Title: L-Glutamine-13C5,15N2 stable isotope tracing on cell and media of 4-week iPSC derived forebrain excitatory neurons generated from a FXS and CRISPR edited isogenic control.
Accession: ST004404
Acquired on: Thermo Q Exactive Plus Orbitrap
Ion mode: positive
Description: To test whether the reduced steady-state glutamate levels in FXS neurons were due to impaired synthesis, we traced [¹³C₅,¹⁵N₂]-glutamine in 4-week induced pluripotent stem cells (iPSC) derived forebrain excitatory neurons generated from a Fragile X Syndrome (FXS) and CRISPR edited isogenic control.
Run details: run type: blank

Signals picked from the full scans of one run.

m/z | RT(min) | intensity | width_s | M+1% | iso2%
178.059 | 11.11 | 1.3e5 | 48 | - | -
335.181 | 11.11 | 1.1e5 | 23 | - | -
271.143 | 11.11 | 6.7e4 | 23 | - | -
173.092 | 11.11 | 4.6e4 | 42 | - | -
259.140 | 11.11 | 4.5e4 | 13 | - | -
200.237 | 11.11 | 3.9e4 | 12 | - | -
278.248 | 11.13 | 1.0e5 | 175 | - | -
291.243 | 11.13 | 4.0e4 | 16 | - | -
280.139 | 11.13 | 3.8e4 | 15 | - | -
311.269 | 11.16 | 5.0e4 | 80 | - | -
398.265 | 11.16 | 4.3e4 | 10 | - | -
105.103 | 11.16 | 4.0e4 | 19 | - | -
123.007 | 11.16 | 3.9e4 | 10 | - | -
133.076 | 11.18 | 6.2e4 | 159 | - | -
83.050 | 11.18 | 5.4e4 | 67 | - | -
215.158 | 11.18 | 5.4e4 | 44 | - | -
200.165 | 11.18 | 4.8e4 | 9 | - | -
225.196 | 11.18 | 4.5e4 | 10 | - | -
150.103 | 11.18 | 4.0e4 | 9 | - | -
192.142 | 11.18 | 3.9e4 | 15 | - | -
88.079 | 11.20 | 5.8e4 | 16 | - | -
319.133 | 11.20 | 5.1e4 | 32 | - | -
209.190 | 11.20 | 3.8e4 | 13 | - | -
220.925 | 11.23 | 9.5e4 | 73 | - | -
82.014 | 11.23 | 7.3e4 | 73 | - | -
176.092 | 11.23 | 5.1e4 | 75 | - | -
274.910 | 11.23 | 4.9e4 | 13 | - | -
213.094 | 11.23 | 4.0e4 | 42 | - | -
105.070 | 11.23 | 3.7e4 | 17 | - | -
358.233 | 11.23 | 3.5e4 | 16 | - | -
280.162 | 11.25 | 5.5e4 | 39 | - | -
175.098 | 11.25 | 4.3e4 | 14 | - | -
582.272 | 11.28 | 5.0e4 | 35 | - | -
117.091 | 11.28 | 4.7e4 | 22 | - | -
365.207 | 11.28 | 4.4e4 | 14 | - | -
209.165 | 11.28 | 4.0e4 | 12 | - | -
144.927 | 11.30 | 3.3e5 | 84 | - | -
142.948 | 11.30 | 1.5e5 | 70 | - | -
132.066 | 11.30 | 5.7e4 | 89 | - | -
183.975 | 11.30 | 4.8e4 | 32 | - | -
